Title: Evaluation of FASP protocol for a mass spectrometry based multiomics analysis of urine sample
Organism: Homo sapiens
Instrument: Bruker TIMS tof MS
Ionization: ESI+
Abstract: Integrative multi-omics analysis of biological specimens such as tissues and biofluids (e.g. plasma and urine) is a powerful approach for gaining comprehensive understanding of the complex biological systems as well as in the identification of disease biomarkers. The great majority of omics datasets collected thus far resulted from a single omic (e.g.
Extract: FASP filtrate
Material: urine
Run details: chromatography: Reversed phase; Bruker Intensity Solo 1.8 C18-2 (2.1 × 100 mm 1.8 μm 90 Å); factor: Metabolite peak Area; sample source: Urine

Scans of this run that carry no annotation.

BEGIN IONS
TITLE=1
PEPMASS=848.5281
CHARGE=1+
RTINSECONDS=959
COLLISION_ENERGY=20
848.5283 100
844.7415 29
791.0298 24
780.5435 48
721.4721 52
667.5102 24
665.5012 42
598.4823 27
597.4752 80
577.5074 22
443.2378 23
184.0701 90
146.9801 26
86.0933 30
END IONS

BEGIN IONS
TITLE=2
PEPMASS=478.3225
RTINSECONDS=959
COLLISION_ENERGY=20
393.0086 22
317.1103 57
275.0614 100
275.0093 91
140.5601 20
126.6134 20
123.0431 83
109.9406 20
79.0817 20
79.0369 20
77.4659 20
51.4791 20
47.7923 20
44.6617 20
END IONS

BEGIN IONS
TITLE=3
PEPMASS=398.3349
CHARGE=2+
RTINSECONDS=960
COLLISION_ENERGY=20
264.2637 31
184.0695 100
133.0829 22
124.9971 43
91.0526 14
71.0843 41
67.0534 18
65.0385 14
57.0949 14
57.0698 16
55.0532 28
53.0368 20
45.0325 61
43.0540 18
END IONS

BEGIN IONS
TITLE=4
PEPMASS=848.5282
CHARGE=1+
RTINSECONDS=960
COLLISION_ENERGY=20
848.5266 81
846.0173 28
808.5704 29
782.5554 54
780.5417 100
723.4816 52
665.5056 33
597.4834 37
577.5126 29
576.4984 32
466.7957 30
303.2292 24
233.1601 31
146.9762 24
END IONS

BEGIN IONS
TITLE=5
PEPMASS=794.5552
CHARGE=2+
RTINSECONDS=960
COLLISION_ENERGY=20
808.5766 20
806.5550 40
804.5444 10
797.5108 11
794.5646 12
786.5888 11
782.5555 25
781.5393 19
780.5417 51
758.5613 11
623.4930 10
599.4925 14
184.0694 100
146.9797 32
END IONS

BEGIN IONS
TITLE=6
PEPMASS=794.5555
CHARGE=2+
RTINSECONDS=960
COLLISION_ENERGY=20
808.5760 13
806.5552 16
796.5130 16
782.5524 13
782.5319 12
780.5432 32
625.5059 9
607.5433 8
576.4941 11
247.8912 9
185.0694 8
184.0710 100
146.9798 69
86.0936 8
END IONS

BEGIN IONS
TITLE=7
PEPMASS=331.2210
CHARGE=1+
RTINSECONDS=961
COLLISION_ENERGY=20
331.2188 100
307.9916 8
301.1642 46
289.3173 8
273.1615 8
259.9422 8
239.0895 8
204.1888 8
188.2176 8
186.8917 8
136.9132 8
122.8361 8
84.0320 8
57.0744 55
END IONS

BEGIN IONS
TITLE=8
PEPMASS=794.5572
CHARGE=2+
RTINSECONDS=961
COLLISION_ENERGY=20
806.5536 12
796.5737 8
796.5144 20
792.5806 7
782.5491 10
781.5422 11
780.5355 15
725.5390 6
625.5133 9
184.0705 100
146.9788 31
124.9962 5
109.0978 9
97.0993 5
END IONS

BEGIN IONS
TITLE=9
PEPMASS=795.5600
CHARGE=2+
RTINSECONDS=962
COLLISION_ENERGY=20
836.6652 10
808.5704 11
806.5531 10
793.5428 9
782.5499 15
781.5432 22
780.5419 26
721.4644 9
601.5069 9
597.4865 9
185.0729 12
184.0714 100
86.0937 16
60.0796 11
END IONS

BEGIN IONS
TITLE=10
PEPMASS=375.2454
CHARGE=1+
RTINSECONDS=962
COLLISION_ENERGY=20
375.2449 100
351.1152 1
331.9007 1
311.1663 1
306.1298 1
203.1122 1
203.0002 6
129.0586 1
44.0480 8
END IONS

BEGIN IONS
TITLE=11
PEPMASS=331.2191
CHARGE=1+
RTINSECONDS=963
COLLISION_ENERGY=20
331.2187 100
326.9997 6
278.3239 6
203.1282 29
195.0888 6
158.1432 6
153.9748 6
150.9710 25
132.0542 23
101.8899 6
END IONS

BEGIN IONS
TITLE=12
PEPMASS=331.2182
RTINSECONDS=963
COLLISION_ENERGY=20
331.2231 100
313.3827 13
310.7838 13
268.1143 13
245.0143 13
227.0289 21
225.1239 55
184.0022 13
171.0744 49
159.0343 54
131.0826 46
91.0536 60
89.0494 13
60.9033 13
END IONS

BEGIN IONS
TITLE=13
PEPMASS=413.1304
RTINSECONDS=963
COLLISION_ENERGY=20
396.4127 25
369.3470 17
315.2810 9
214.2525 4
204.8361 4
184.0714 57
176.9882 18
165.0846 19
142.9365 100
136.0446 23
121.0626 9
93.0673 21
86.0699 4
42.0335 13
END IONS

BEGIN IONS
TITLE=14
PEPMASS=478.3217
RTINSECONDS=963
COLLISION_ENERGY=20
384.2581 79
364.7994 65
341.2406 60
332.1495 50
201.1146 19
200.4865 19
174.5665 19
164.9264 73
160.2253 19
139.2958 19
139.0585 19
94.1239 19
53.3130 19
45.0351 100
END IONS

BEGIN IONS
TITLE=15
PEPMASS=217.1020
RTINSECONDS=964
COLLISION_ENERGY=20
217.1018 100
195.0449 12
170.1795 12
168.0559 12
86.1049 12
86.0845 12
END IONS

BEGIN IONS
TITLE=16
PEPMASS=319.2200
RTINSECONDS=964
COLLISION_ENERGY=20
319.2184 100
317.2397 18
257.9391 18
255.7627 18
255.2603 18
253.2603 18
246.8926 18
216.8068 18
212.2442 18
157.0103 80
143.0155 18
67.8803 18
END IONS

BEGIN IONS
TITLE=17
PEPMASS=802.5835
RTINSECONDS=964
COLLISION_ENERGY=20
800.6682 13
795.5848 4
785.5808 7
784.5727 8
782.5486 5
780.5413 4
623.4857 7
286.9772 4
226.0685 4
185.0738 6
184.0708 100
146.9794 15
140.0668 4
86.0946 5
END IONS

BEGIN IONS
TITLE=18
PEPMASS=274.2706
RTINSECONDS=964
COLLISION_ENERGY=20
274.2690 100
270.1306 6
201.8642 6
186.0375 6
174.1390 6
155.9097 6
82.1181 6
79.0481 6
66.9434 6
61.9033 6
45.0316 12
END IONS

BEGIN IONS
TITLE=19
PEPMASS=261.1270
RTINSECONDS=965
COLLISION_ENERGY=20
261.1254 100
249.1302 5
236.1845 5
215.7943 5
147.0128 5
126.0657 5
119.8581 5
96.9645 5
66.9537 6
END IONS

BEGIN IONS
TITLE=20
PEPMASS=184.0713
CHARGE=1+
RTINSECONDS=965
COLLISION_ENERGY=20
176.1045 26
174.0063 26
153.0965 26
74.9632 26
43.0164 100
END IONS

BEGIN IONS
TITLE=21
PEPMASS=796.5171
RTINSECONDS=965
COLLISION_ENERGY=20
796.5188 12
794.5638 7
782.5511 11
781.5407 10
780.5455 15
603.5299 7
600.4938 9
598.4842 5
597.4753 14
184.0707 100
162.9528 7
146.9787 8
109.1003 5
57.0690 7
END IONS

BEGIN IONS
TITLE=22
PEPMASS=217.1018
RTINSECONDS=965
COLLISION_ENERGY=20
217.1020 100
201.8419 17
162.2050 17
108.1451 17
79.0034 17
73.0283 74
64.9296 17
55.0634 60
52.9830 17
END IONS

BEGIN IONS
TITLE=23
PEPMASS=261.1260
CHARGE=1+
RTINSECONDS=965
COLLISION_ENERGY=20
261.1260 100
232.1436 42
220.7729 10
174.0956 33
166.9635 10
END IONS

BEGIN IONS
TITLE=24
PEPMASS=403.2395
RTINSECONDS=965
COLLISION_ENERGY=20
403.2433 100
398.2324 5
376.4362 5
351.7045 5
323.1909 5
285.2119 17
278.1121 29
220.0495 5
174.1038 19
114.9031 5
48.9269 5
45.9108 5
44.0666 6
END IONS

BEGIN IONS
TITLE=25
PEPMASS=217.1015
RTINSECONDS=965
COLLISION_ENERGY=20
185.0933 100
179.2239 27
176.1484 67
163.1773 27
76.0298 27
69.9128 27
47.0003 27
END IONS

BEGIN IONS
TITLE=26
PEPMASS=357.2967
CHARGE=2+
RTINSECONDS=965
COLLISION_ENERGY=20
359.2133 68
264.2630 100
184.0666 26
169.0027 22
124.9933 93
104.6659 9
89.0580 57
86.5606 9
86.0960 54
79.4203 9
70.8225 9
57.4982 9
57.0688 78
56.8209 9
END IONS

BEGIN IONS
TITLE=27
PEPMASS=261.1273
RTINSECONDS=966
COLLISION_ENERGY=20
261.1276 100
181.9739 9
92.8867 9
48.0709 9
END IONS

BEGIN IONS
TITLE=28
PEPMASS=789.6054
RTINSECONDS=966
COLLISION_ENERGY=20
789.6011 2
787.6583 10
787.5936 21
732.5264 1
634.8680 1
605.5437 2
603.5256 1
339.2896 1
185.0741 15
184.0713 100
166.0596 2
124.9976 4
57.0699 1
45.0334 2
END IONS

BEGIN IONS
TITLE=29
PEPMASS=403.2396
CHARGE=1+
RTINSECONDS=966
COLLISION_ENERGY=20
403.2418 100
289.0767 39
186.2048 9
184.0726 68
167.9397 9
152.0520 45
146.9801 21
136.1213 32
129.9870 32
119.9683 9
101.0160 10
85.9184 9
57.0318 78
43.0686 13
END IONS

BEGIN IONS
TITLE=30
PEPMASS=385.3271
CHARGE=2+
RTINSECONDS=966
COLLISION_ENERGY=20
264.2838 27
264.2666 32
227.1233 17
184.0718 100
166.0633 16
127.1479 23
124.9951 16
98.9835 18
79.0535 20
71.0857 26
67.0543 20
60.0427 16
57.0701 37
41.0430 18
END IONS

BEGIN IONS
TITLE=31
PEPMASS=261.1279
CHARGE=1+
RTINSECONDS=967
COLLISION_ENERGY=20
261.1308 100
228.9937 6
216.0900 6
188.8391 6
186.0847 6
97.9840 6
90.8830 6
79.9900 6
74.9047 6
73.9893 6
71.0477 21
67.0232 6
66.8997 6
56.9668 44
END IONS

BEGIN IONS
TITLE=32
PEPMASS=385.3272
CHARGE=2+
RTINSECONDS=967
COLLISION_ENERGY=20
463.3033 24
430.3031 33
325.2716 41
262.2429 27
236.2359 74
184.0696 40
125.0183 37
103.0740 28
81.0502 50
72.0884 50
45.0324 47
43.0599 39
43.0545 45
41.0373 100
END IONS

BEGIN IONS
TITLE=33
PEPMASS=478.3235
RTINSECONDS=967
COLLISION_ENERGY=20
432.8887 95
363.1826 42
361.1964 47
329.2398 60
94.5788 15
88.7531 15
88.4808 15
84.9682 15
61.3038 15
45.8714 15
43.2612 15
43.0589 100
40.6793 15
40.2733 15
END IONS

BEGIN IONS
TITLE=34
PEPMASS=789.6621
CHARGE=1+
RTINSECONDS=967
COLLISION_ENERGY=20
789.6649 3
787.6571 12
787.5940 16
623.4952 2
606.5431 1
605.5426 3
339.2872 2
187.0788 1
186.0732 3
185.0745 14
184.0704 100
166.0604 2
124.9983 6
86.0948 2
END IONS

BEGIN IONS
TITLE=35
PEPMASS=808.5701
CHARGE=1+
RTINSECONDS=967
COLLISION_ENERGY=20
808.5701 50
806.5538 39
747.4854 5
627.5762 4
626.5784 8
625.5027 10
624.4969 7
623.4905 7
603.5225 9
601.5107 6
466.2406 5
184.0714 100
146.9798 28
60.0801 4
END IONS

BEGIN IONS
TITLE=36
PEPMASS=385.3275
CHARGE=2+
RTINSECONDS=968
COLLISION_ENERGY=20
302.1553 19
299.2014 21
266.2828 20
265.2703 49
264.2684 35
262.2476 35
250.2478 12
185.0724 24
184.0701 100
125.0003 22
101.0952 28
98.9823 26
79.0526 16
41.0384 39
END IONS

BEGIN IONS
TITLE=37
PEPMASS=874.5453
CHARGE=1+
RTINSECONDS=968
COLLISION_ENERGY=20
874.5529 28
874.5325 22
808.5676 24
807.5626 24
721.4607 21
692.5174 21
690.4934 24
625.5016 30
624.4916 37
611.4922 21
383.3256 22
283.2619 22
184.0677 47
146.9786 100
END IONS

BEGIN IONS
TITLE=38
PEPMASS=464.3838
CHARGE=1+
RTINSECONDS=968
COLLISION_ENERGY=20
464.3834 100
443.1756 4
433.7987 6
387.0820 4
383.0990 4
291.0818 3
252.0589 3
201.0432 1
190.1069 1
180.1171 1
170.9020 1
162.1249 1
93.9562 1
83.9715 1
END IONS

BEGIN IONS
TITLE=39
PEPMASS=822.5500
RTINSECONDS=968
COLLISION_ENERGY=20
822.5485 46
820.9977 18
808.5455 18
777.5918 18
763.4792 19
762.5667 21
683.6409 18
639.5711 18
639.4839 24
638.5752 44
398.1879 23
184.0701 100
162.9523 21
146.9805 24
END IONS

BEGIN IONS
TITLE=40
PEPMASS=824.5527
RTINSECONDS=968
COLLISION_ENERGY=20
822.5411 76
808.5787 27
688.0960 23
652.5922 23
641.5014 31
640.5984 44
640.4957 50
639.4823 31
316.1928 25
184.0713 100
147.9821 24
146.9804 75
137.1297 22
86.0945 25
END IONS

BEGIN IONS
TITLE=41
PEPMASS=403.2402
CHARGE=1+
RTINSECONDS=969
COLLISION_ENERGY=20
403.2416 100
371.4578 4
347.1740 4
330.2272 16
279.2842 10
220.7682 4
207.1687 4
184.0710 50
165.8909 4
141.9948 4
116.0530 20
110.1351 4
43.0534 25
END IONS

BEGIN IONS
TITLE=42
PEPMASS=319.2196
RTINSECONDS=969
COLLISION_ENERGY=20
319.2152 100
304.7179 16
245.2555 16
223.0930 80
184.8886 36
178.0768 16
43.0548 96
END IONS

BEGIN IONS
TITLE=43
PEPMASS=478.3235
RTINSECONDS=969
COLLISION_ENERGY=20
337.2657 89
283.2646 54
236.9291 54
169.7861 26
154.1231 26
140.2026 26
132.1046 26
115.0447 26
113.4487 26
100.1365 26
78.4679 26
71.0713 100
53.3038 26
48.8752 26
END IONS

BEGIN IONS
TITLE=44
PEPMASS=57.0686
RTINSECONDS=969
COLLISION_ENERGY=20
44.2175 100
END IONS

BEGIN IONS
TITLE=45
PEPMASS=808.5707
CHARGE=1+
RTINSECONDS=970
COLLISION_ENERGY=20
808.5714 29
806.5548 40
749.4993 4
626.5725 7
626.5116 8
625.5090 11
624.4962 6
623.4930 10
603.5270 5
602.5139 9
601.5096 7
186.0763 5
184.0711 100
146.9798 35
END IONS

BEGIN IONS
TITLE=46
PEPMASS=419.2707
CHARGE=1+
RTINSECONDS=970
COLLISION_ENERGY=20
419.2729 100
391.1046 12
371.4033 3
337.1621 11
287.1725 13
248.9392 3
247.2335 3
209.0616 10
203.0450 3
185.0890 3
184.0712 22
155.0474 3
128.9194 3
115.0346 5
END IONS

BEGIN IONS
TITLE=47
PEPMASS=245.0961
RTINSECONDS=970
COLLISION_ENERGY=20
242.9766 22
222.1951 22
215.1852 22
169.9438 22
156.0354 22
63.9794 22
57.9335 50
57.0690 100
40.9604 52
END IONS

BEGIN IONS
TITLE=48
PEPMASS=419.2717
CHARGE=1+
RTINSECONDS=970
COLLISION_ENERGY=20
419.2702 100
333.1361 4
323.3209 1
313.3827 1
312.7375 2
301.8057 1
267.2001 3
265.2471 5
175.2025 1
170.9922 6
130.8791 1
40.9986 9
END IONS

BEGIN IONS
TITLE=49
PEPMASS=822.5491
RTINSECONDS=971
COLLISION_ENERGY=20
822.5523 98
809.6336 28
808.5698 40
806.5448 46
765.5010 36
749.5035 36
640.4846 46
639.4882 100
502.3273 34
337.2688 28
207.7847 33
184.0702 84
146.9806 93
71.0701 37
END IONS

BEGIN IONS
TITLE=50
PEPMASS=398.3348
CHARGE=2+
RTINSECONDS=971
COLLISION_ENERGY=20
274.1601 13
266.2712 19
264.2639 42
262.2495 24
250.2506 25
184.0712 100
121.0624 15
72.3517 12
71.0847 14
60.0807 16
57.0697 56
56.0486 12
46.0644 12
45.0328 55
END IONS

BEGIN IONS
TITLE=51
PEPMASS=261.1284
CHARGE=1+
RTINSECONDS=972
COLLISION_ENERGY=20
261.1255 100
253.1503 4
246.2016 4
154.8439 4
128.8266 4
67.9049 4
67.0516 28
END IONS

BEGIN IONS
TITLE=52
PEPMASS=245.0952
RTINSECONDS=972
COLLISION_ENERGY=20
240.0821 13
173.2110 13
83.1124 13
81.0688 82
79.8888 13
66.9717 13
62.0618 51
58.0670 100
57.0685 66
43.9920 13
END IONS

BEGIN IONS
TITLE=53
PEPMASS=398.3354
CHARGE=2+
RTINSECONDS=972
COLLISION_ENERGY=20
338.3289 31
264.2648 100
184.0721 44
177.1130 23
164.0821 28
151.1387 24
133.0854 46
127.1478 27
124.9978 26
60.0805 27
57.0692 69
45.0330 80
43.0584 26
43.0532 38
END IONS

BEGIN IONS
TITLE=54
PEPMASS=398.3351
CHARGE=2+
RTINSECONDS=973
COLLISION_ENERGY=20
272.1522 19
264.2642 45
262.2484 39
184.0697 100
124.9982 42
85.1012 21
83.0849 19
71.0843 45
57.0690 39
56.0478 25
45.0338 31
43.0532 27
43.0166 39
41.0387 17
END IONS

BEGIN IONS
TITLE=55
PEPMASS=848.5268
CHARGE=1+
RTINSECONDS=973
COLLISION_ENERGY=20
848.5221 58
846.5381 34
782.5566 32
781.5447 58
780.5297 35
721.4742 42
665.5022 44
598.4820 55
597.4775 49
575.4987 73
185.0741 32
184.0724 47
146.9792 100
137.1287 32
END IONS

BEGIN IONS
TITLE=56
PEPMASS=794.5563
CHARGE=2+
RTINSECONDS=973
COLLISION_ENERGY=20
808.5636 14
796.6013 13
796.5715 11
796.5107 16
794.5542 20
785.5734 11
783.5574 11
782.5571 24
781.5452 25
780.5430 18
758.5584 9
597.4796 13
184.0701 100
146.9800 39
END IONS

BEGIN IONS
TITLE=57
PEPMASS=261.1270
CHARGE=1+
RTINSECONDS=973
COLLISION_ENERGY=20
261.1275 100
224.1533 5
181.8595 5
165.1488 5
160.1815 5
115.0615 5
111.8473 5
105.0667 22
93.8953 5
56.8943 5
END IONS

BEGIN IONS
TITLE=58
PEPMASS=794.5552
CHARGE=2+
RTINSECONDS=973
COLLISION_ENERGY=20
808.5721 29
806.5551 18
797.6026 10
796.5105 16
792.5777 12
783.5538 14
782.5597 26
781.5526 11
780.5358 30
737.4359 11
603.5290 16
184.0706 100
146.9794 38
81.0673 17
END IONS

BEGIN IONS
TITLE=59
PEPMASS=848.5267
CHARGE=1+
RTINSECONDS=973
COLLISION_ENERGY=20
848.5302 32
845.4271 24
789.4786 24
782.5472 40
780.5476 50
667.5054 49
665.5037 83
597.4796 23
575.4971 26
345.1649 24
243.9998 22
184.0711 46
146.9801 100
104.1056 32
END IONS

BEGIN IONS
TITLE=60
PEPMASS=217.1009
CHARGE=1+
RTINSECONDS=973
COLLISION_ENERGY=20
193.0787 100
174.1763 100
167.8746 100
159.9906 100
END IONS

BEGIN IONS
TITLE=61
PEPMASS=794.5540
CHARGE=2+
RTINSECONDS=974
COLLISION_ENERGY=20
835.6493 7
809.5728 8
808.5718 15
806.5658 8
796.5825 8
796.5136 12
782.5567 10
781.5456 15
780.5392 20
778.5699 7
776.5935 7
369.3521 6
184.0712 100
146.9803 48
END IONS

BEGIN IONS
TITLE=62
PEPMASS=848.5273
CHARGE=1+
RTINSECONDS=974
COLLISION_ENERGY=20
848.5274 37
846.6229 18
789.4885 32
781.5508 17
780.5394 23
736.5764 17
721.4787 18
666.5129 20
665.5073 34
598.4802 30
597.4770 59
245.2204 18
184.0706 39
146.9789 100
END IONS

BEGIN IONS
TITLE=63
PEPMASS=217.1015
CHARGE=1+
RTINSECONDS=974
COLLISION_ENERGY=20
217.1029 85
150.0893 19
103.0386 19
94.8848 19
81.9359 19
65.0208 19
44.0485 100
END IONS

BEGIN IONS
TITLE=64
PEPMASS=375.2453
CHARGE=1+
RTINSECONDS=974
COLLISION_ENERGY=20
375.2461 100
251.0191 2
234.1983 2
184.0726 8
165.0074 8
163.8184 2
120.0647 2
40.9604 6
END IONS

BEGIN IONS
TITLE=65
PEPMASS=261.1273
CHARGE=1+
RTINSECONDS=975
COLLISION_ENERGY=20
261.1247 100
226.9244 5
220.9784 5
204.0585 5
187.0142 5
148.0513 5
74.9333 5
57.0486 5
END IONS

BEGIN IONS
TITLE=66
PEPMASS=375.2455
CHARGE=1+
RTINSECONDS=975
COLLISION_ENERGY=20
375.2448 100
284.1489 1
277.2263 1
272.8917 5
188.9558 1
166.1379 1
163.1512 1
141.0659 4
74.9006 1
END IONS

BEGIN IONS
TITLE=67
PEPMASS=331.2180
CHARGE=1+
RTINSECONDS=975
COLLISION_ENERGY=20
331.2166 100
318.9047 11
314.0794 58
309.2120 11
257.8255 11
242.8003 11
200.8249 11
135.1277 11
71.0861 47
62.9800 73
END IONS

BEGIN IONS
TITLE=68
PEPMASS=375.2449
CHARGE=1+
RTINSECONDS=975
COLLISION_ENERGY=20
375.2456 100
306.2783 1
300.8671 1
291.0845 1
248.8127 1
206.9470 1
204.9081 1
184.0728 9
136.9315 1
113.9716 1
57.0678 4
END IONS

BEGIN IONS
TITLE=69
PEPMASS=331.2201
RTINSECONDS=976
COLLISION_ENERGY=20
331.2170 100
314.0780 29
298.9509 11
267.1912 11
170.0114 11
104.9072 11
58.0717 70
41.0377 56
END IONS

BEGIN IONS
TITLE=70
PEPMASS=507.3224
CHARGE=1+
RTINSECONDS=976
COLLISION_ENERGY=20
507.3245 100
419.2377 3
324.8891 13
260.2869 3
227.1210 11
208.2333 3
200.0990 10
197.0078 3
142.0603 18
127.0348 9
94.8726 3
80.9388 3
55.0527 17
46.9421 3
END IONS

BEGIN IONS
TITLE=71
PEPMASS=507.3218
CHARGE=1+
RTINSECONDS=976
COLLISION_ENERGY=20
507.3216 100
445.5307 2
413.4075 2
407.0916 2
383.2242 2
369.3407 8
361.2719 17
294.1713 6
289.0821 2
276.2249 2
264.9249 2
229.2363 2
177.0046 2
44.0482 17
END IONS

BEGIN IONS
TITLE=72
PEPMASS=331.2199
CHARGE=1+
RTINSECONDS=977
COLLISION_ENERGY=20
310.1441 12
292.8946 12
240.2408 32
186.8936 27
165.8767 12
150.0122 53
91.8867 12
61.0408 77
57.0689 100
47.9707 12
END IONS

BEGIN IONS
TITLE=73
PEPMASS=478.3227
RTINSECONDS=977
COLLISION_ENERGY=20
397.8091 24
384.3387 24
371.9851 24
350.9415 24
336.9363 24
335.7954 100
286.9589 24
274.3265 24
245.2358 24
225.1259 87
200.2551 24
189.1049 24
176.1233 24
150.9759 92
END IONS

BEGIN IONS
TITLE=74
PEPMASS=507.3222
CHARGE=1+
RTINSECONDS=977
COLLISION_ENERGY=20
507.3230 100
478.3301 14
467.0335 13
387.0251 11
381.1876 22
353.2714 4
351.9639 4
347.7888 9
304.3367 5
295.2233 4
186.9089 4
133.9610 4
87.9612 4
72.0409 17
END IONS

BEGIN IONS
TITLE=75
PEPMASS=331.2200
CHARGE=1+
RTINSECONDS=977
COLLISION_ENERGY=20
331.2195 100
260.7537 5
210.8520 5
147.1136 11
135.9915 5
95.0809 5
76.0805 5
64.9802 5
59.0301 37
45.0322 33
40.9603 27
END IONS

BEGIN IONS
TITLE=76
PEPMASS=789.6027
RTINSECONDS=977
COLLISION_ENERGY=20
789.6053 3
787.6578 9
787.5921 17
780.5447 2
606.5496 1
605.5405 2
186.0752 3
185.0738 10
184.0709 100
166.0617 2
124.9971 1
86.0935 1
END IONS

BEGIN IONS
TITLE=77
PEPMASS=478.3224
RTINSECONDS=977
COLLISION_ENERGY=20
339.2791 59
185.0786 100
95.8549 24
94.9828 24
89.8938 24
84.5081 24
79.9000 24
77.2544 24
76.4318 24
66.3033 24
53.1937 24
51.0818 24
50.2862 24
46.7958 24
END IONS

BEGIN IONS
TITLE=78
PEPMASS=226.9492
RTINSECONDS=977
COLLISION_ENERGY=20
193.1575 87
142.2084 19
103.6521 19
95.4460 19
92.6158 19
72.6971 19
67.0530 100
64.8992 19
60.0501 19
57.2387 19
56.3574 19
43.0534 74
41.2587 19
END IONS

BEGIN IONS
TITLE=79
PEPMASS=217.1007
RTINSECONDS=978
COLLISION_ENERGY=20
217.0978 100
193.9708 32
177.1385 32
153.1587 32
112.9537 32
72.9117 32
END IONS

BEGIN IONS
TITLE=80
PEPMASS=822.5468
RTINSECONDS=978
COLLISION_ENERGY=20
822.5553 57
764.4785 39
763.4859 30
747.4788 37
694.4390 26
641.5008 24
640.4875 63
639.4820 100
638.5764 34
508.3633 25
196.0575 33
184.0700 48
146.9833 34
86.0957 44
END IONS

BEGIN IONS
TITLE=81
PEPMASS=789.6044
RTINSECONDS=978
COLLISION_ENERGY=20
789.6028 4
787.6594 11
787.5931 22
782.5593 2
780.5351 2
606.5426 2
605.5399 4
186.0763 4
185.0753 12
184.0706 100
146.9807 2
124.9968 4
79.0592 2
41.0380 2
END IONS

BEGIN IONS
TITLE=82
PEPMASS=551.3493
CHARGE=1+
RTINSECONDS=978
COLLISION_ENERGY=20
551.3474 100
549.3600 4
497.3700 12
466.2448 10
340.2848 8
287.1608 8
283.1688 14
279.9143 10
266.9059 15
243.2096 10
157.0634 12
113.9901 3
111.0390 9
57.0687 25
END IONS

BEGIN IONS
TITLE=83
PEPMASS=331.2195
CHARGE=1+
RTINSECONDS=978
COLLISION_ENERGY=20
331.2219 95
326.4031 22
323.2305 22
299.2282 22
283.0954 22
240.2668 75
218.1163 22
197.1159 30
184.2198 22
184.0321 22
160.1458 22
72.0380 22
71.0843 100
END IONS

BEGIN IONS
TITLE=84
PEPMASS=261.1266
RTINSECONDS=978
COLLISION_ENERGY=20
261.1229 100
214.0248 10
103.0769 10
77.0045 10
END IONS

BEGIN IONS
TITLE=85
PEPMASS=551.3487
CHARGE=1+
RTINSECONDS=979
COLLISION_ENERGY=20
551.3490 100
549.4141 6
493.2708 9
465.2342 10
464.2146 9
415.1406 11
229.1027 10
210.0103 13
199.0897 7
157.1683 2
125.9669 2
115.9805 2
90.8680 3
74.9333 2
END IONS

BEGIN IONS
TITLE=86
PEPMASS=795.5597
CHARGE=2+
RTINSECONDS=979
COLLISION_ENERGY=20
835.6552 9
809.5692 11
808.5690 28
806.5599 21
797.4622 10
782.5502 15
781.5485 17
780.5403 28
723.4919 11
623.4901 10
597.4753 10
577.5103 12
467.2509 11
184.0702 100
END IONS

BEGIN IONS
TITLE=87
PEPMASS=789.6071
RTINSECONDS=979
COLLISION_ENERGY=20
789.6063 4
787.6551 13
787.5917 18
780.5338 2
605.5385 3
603.5189 2
542.4830 1
186.0751 2
185.0751 18
184.0707 100
166.0590 1
146.9821 1
124.9969 4
116.0247 1
END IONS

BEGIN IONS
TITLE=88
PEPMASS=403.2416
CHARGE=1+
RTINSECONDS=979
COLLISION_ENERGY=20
403.2385 100
382.2406 20
264.2599 23
234.0662 17
232.2781 5
214.0735 20
200.8427 5
184.0684 27
165.8969 5
161.8049 5
156.8807 5
144.0833 5
125.0036 23
60.0803 20
END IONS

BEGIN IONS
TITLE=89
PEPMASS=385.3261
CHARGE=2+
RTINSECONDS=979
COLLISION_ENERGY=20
432.3175 24
387.2462 29
338.3308 31
305.0377 18
264.2642 58
236.2351 20
185.5701 18
184.0726 100
126.0000 28
70.0656 30
57.0675 45
45.0313 41
44.0492 36
43.0536 46
END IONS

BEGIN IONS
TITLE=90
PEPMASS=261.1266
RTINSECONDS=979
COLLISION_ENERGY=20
261.1270 100
248.0151 3
212.9729 3
155.8901 3
152.0501 3
137.0658 4
105.9595 3
41.0391 28
END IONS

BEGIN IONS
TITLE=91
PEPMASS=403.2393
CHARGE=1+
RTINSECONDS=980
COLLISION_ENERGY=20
403.2409 100
390.2466 5
328.2970 5
325.1545 22
322.1404 18
287.9875 5
283.2858 5
254.9590 5
219.0742 26
184.0726 9
105.0697 22
78.9587 5
55.0542 47
END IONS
